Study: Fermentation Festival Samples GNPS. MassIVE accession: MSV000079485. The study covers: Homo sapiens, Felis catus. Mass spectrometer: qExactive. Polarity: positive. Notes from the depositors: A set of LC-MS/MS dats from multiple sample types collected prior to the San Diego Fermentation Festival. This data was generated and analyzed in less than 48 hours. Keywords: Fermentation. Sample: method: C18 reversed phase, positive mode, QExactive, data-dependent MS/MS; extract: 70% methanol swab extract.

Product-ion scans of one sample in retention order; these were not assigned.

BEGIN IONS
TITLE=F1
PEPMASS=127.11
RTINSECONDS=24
109.029 8
109.065 34
109.101 100
127.112 38
END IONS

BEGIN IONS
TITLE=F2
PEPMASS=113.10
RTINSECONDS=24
113.023 15
113.060 100
113.096 66
END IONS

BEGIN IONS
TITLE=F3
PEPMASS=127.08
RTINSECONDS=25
109.065 33
109.101 100
END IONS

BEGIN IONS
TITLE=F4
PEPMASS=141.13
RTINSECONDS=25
113.096 5
123.081 41
123.117 100
141.127 34
END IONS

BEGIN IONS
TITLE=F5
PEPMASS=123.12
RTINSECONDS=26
105.034 24
108.057 1
121.102 2
123.117 100
END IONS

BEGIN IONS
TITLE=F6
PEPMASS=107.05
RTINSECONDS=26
105.045 17
105.070 80
107.049 100
END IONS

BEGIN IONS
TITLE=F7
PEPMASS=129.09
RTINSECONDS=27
101.060 28
111.044 15
111.081 100
111.117 22
129.091 67
END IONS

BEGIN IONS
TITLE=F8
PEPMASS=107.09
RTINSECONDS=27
105.045 22
105.070 100
END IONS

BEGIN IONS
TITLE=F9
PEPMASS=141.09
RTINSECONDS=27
113.097 8
123.044 6
123.080 45
123.117 100
141.091 45
END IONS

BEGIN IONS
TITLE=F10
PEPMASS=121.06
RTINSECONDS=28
103.054 34
105.070 100
119.086 17
END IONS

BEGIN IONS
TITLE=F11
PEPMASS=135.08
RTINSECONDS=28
105.070 10
107.049 13
107.086 100
109.065 6
119.086 11
135.080 21
END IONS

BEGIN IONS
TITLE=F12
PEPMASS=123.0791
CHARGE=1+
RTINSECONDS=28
105.034 54
105.045 13
105.070 6
108.057 5
123.080 100
END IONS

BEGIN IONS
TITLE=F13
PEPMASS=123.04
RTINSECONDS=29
105.034 100
105.070 5
108.057 19
121.101 6
END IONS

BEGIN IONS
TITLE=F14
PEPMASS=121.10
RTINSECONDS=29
103.055 21
105.045 3
105.070 49
119.086 7
121.101 100
END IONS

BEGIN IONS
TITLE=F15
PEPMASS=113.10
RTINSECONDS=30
100.527 4
113.096 100
END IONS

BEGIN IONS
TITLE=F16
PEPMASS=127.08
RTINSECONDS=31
109.029 4
109.065 33
109.101 100
END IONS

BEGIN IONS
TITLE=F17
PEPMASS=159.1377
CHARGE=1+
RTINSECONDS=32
107.951 17
112.967 6
113.964 5
117.935 5
117.960 8
125.961 13
128.951 100
135.945 54
146.961 36
153.956 23
END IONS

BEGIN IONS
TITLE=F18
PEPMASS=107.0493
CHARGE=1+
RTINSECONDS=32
105.045 7
105.070 100
107.049 74
END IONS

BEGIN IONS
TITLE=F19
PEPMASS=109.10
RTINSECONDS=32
106.042 2
107.049 3
107.086 2
109.101 100
END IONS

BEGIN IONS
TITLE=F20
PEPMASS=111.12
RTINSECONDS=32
100.015 25
102.957 100
106.015 94
END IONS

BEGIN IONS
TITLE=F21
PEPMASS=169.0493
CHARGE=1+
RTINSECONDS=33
107.086 6
109.029 30
109.065 6
111.008 5
111.044 5
123.080 10
125.060 4
126.031 16
133.065 5
141.054 100
151.075 8
154.026 6
169.049 76
END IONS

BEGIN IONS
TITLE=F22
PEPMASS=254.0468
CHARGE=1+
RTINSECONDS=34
113.964 13
116.965 5
131.070 4
140.999 6
156.994 5
158.974 5
185.026 47
187.006 4
211.006 5
213.021 30
213.042 13
229.015 12
231.032 100
231.053 16
END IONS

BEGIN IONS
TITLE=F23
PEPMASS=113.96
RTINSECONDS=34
102.986 1
108.959 3
113.964 100
END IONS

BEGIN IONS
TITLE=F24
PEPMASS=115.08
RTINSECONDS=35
114.972 11
115.076 100
END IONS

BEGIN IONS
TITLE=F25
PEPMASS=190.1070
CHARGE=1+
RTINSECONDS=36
109.065 16
115.970 9
127.076 16
137.060 100
138.986 15
148.120 4
155.070 38
166.981 36
172.120 4
173.081 93
END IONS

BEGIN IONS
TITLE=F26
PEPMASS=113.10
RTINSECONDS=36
113.023 14
113.060 18
113.096 100
END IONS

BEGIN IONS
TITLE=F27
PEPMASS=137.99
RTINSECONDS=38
114.971 100
120.045 5
137.987 63
END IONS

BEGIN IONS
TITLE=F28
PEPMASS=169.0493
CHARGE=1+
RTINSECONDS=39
107.086 7
109.029 29
109.065 6
111.008 6
111.044 5
123.080 11
126.031 18
141.054 100
151.075 6
154.026 7
169.049 80
END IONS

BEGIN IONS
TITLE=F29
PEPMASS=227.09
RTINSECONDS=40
107.086 29
109.065 49
109.102 47
121.065 22
121.101 39
123.081 79
125.060 34
125.096 80
127.112 23
133.101 30
139.076 27
140.047 27
149.096 33
151.075 31
151.111 42
155.070 34
163.112 26
167.070 100
167.107 35
178.062 40
181.049 52
181.086 25
191.107 22
191.144 24
209.081 54
209.117 32
209.153 40
227.091 100
END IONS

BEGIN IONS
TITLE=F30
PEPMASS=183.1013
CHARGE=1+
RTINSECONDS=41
101.060 5
109.065 6
109.101 18
113.060 4
113.964 50
119.085 24
123.044 14
123.080 66
125.060 95
127.075 16
131.974 7
133.028 10
137.060 5
137.096 70
141.091 11
141.959 16
141.977 5
147.080 28
155.106 33
159.969 7
165.054 4
165.091 100
183.101 74
END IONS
